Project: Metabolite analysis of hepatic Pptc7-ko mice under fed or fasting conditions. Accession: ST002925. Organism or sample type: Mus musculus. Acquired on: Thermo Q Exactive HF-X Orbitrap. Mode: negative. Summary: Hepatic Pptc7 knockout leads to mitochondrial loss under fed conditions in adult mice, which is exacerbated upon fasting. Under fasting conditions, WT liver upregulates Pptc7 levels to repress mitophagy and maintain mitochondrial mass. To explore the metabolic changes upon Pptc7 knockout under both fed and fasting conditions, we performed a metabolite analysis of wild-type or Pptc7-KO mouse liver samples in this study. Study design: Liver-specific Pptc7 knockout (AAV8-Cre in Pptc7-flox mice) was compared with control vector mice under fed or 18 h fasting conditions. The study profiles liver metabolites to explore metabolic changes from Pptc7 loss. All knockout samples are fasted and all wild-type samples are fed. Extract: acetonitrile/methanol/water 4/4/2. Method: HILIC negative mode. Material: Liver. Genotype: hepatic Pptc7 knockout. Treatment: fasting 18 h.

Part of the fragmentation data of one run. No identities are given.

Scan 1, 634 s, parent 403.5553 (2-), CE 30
(58.0287 : 15)
(74.9899 : 17)
(78.9126 : 14)
(78.9580 : 999)
(96.9685 : 59)
(118.0322 : 28)
(134.0462 : 411)
(158.9245 : 59)
(174.9793 : 31)
(175.9574 : 26)
(192.9901 : 15)
(211.0008 : 75)
(254.9463 : 15)
(272.9569 : 67)
(290.9676 : 22)
(315.0230 : 93)
(328.0453 : 19)
(339.0778 : 53)
(346.0556 : 62)
(352.9234 : 19)
(357.0889 : 74)
(381.0890 : 61)
(399.0996 : 54)
(408.0114 : 69)
(419.0451 : 35)
(461.0555 : 74)
(686.1409 : 17)
(728.1521 : 14)

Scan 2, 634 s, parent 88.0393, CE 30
(87.9856 : 13)
(88.0394 : 999)
(88.0916 : 7)

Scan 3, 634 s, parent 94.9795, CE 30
(76.9253 : 17)
(76.9690 : 999)
(94.9796 : 347)

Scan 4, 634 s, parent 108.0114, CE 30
(63.9282 : 17)
(63.9613 : 999)
(64.9691 : 131)
(108.0115 : 84)

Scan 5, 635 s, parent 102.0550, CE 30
(59.0127 : 24)
(73.0284 : 28)
(84.0444 : 19)
(102.0550 : 999)

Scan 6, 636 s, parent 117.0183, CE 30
(72.9879 : 16)
(73.0284 : 999)
(99.0077 : 102)
(117.0183 : 305)

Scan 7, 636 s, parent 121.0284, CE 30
(65.8964 : 35)
(68.9066 : 31)
(75.8736 : 36)
(79.9563 : 51)
(94.0289 : 55)
(121.0285 : 999)

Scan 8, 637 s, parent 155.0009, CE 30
(58.9834 : 12)
(59.0127 : 999)

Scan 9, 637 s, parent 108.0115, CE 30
(63.9280 : 16)
(63.9613 : 999)
(63.9936 : 10)
(64.9691 : 124)
(108.0114 : 95)

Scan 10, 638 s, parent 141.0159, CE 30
(59.0128 : 999)
(66.0639 : 26)
(71.0681 : 25)
(141.0195 : 35)

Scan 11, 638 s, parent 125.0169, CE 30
(57.9745 : 42)
(64.0181 : 11)
(85.8804 : 10)
(96.9982 : 12)
(98.0060 : 999)
(125.0169 : 475)

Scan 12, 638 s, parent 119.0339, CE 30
(59.0128 : 999)
(61.0844 : 285)
(73.0284 : 405)
(75.0327 : 761)
(79.9564 : 734)

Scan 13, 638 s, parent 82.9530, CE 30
(66.9581 : 40)
(82.9531 : 999)

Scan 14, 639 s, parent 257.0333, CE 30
(68.9660 : 538)
(71.9507 : 602)
(72.0220 : 514)
(85.0604 : 620)
(125.1305 : 590)
(172.0093 : 634)
(196.0359 : 739)
(230.2569 : 999)
(239.9143 : 640)

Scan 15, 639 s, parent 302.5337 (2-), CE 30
(78.9580 : 254)
(96.9686 : 161)
(111.0190 : 999)
(150.9793 : 10)
(158.9245 : 212)
(174.9797 : 12)
(176.9351 : 101)
(244.0010 : 36)
(260.9568 : 24)
(262.0120 : 40)
(264.0279 : 15)
(272.9570 : 158)
(280.0226 : 38)
(282.0383 : 428)
(290.9674 : 16)
(323.0289 : 23)
(341.9779 : 74)
(343.9943 : 16)
(359.9886 : 35)
(362.0045 : 100)
(380.0153 : 79)
(465.0912 : 17)
(494.0470 : 46)
(563.0679 : 94)

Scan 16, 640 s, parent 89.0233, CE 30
(59.0127 : 6)
(60.9919 : 16)
(69.9508 : 5)
(71.0127 : 19)
(77.0356 : 6)
(77.9061 : 5)
(87.0077 : 17)
(89.0233 : 999)

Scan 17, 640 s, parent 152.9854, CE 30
(71.0127 : 38)
(80.9641 : 10)
(88.9690 : 10)
(89.0233 : 999)
(152.9854 : 193)

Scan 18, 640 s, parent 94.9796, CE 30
(76.9690 : 999)
(79.9563 : 74)
(94.9797 : 568)

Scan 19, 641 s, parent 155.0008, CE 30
(58.9835 : 16)
(59.0128 : 999)
(136.9358 : 12)

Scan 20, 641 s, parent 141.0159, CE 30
(59.0127 : 999)
(72.9006 : 20)
(76.9387 : 18)
(78.0850 : 19)
(86.9985 : 20)

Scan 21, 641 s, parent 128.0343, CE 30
(82.0287 : 16)
(84.0444 : 7)
(85.0285 : 50)
(101.0233 : 22)
(128.0343 : 999)

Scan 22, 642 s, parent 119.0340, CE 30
(59.0128 : 999)
(75.9968 : 245)
(77.0987 : 283)

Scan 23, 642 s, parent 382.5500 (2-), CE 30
(78.9127 : 12)
(78.9580 : 999)
(96.9686 : 71)
(134.0462 : 457)
(135.0495 : 12)
(158.9245 : 74)
(174.9793 : 39)
(175.9573 : 25)
(192.9901 : 18)
(211.0007 : 84)
(254.9462 : 19)
(272.9569 : 69)
(290.9674 : 21)
(315.0230 : 51)
(328.0452 : 14)
(339.0781 : 137)
(346.0553 : 59)
(352.9232 : 19)
(357.0888 : 139)
(358.0914 : 10)
(401.0344 : 11)
(408.0113 : 59)
(419.0446 : 120)
(437.0549 : 17)
(533.0771 : 14)
(686.1419 : 33)

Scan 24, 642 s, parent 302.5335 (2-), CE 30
(78.9580 : 249)
(85.6467 : 15)
(96.9686 : 234)
(111.0190 : 999)
(158.9245 : 202)
(174.9794 : 18)
(176.9355 : 89)
(184.7832 : 15)
(194.5418 : 16)
(230.9463 : 17)
(243.0298 : 22)
(244.0017 : 34)
(260.9572 : 30)
(262.0124 : 44)
(264.0281 : 23)
(272.9569 : 128)
(280.0224 : 38)
(282.0385 : 390)
(300.0334 : 15)
(323.0284 : 25)
(341.9776 : 103)
(343.9926 : 17)
(359.9890 : 53)
(362.0041 : 80)
(380.0148 : 91)
(465.0895 : 31)
(494.0462 : 36)
(563.0689 : 80)

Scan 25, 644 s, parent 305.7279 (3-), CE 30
(74.0236 : 141)
(86.0237 : 79)
(99.0553 : 58)
(128.0343 : 672)
(141.0659 : 21)
(143.0453 : 999)
(145.0608 : 46)
(146.0450 : 97)
(153.0660 : 76)
(160.0065 : 362)
(166.0978 : 52)
(167.0454 : 61)
(167.0819 : 31)
(171.0401 : 17)
(171.0766 : 29)
(177.0332 : 157)
(179.0455 : 349)
(181.0611 : 24)
(184.1086 : 21)
(185.0561 : 78)
(192.0772 : 21)
(197.0563 : 72)
(210.0879 : 423)
(228.0987 : 30)
(242.0773 : 46)
(254.0780 : 563)
(272.0888 : 566)
(288.0656 : 119)

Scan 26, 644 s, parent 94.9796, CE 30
(76.9252 : 19)
(76.9689 : 999)
(77.0113 : 10)
(79.9563 : 28)
(94.9796 : 458)

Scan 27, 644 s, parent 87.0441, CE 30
(55.9339 : 9)
(87.0441 : 999)

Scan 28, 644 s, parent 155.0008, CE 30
(58.9834 : 15)
(59.0128 : 999)
(136.9358 : 11)

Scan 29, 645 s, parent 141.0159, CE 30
(59.0128 : 999)
(61.7853 : 15)
(62.2806 : 18)
(70.7022 : 19)
(72.1038 : 17)
(76.5314 : 19)
(78.4300 : 16)
(95.3424 : 19)
(106.6249 : 16)
(131.6820 : 18)
(141.0195 : 30)

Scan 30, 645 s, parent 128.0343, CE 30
(82.0287 : 20)
(84.0443 : 8)
(85.0284 : 8)
(128.0343 : 999)
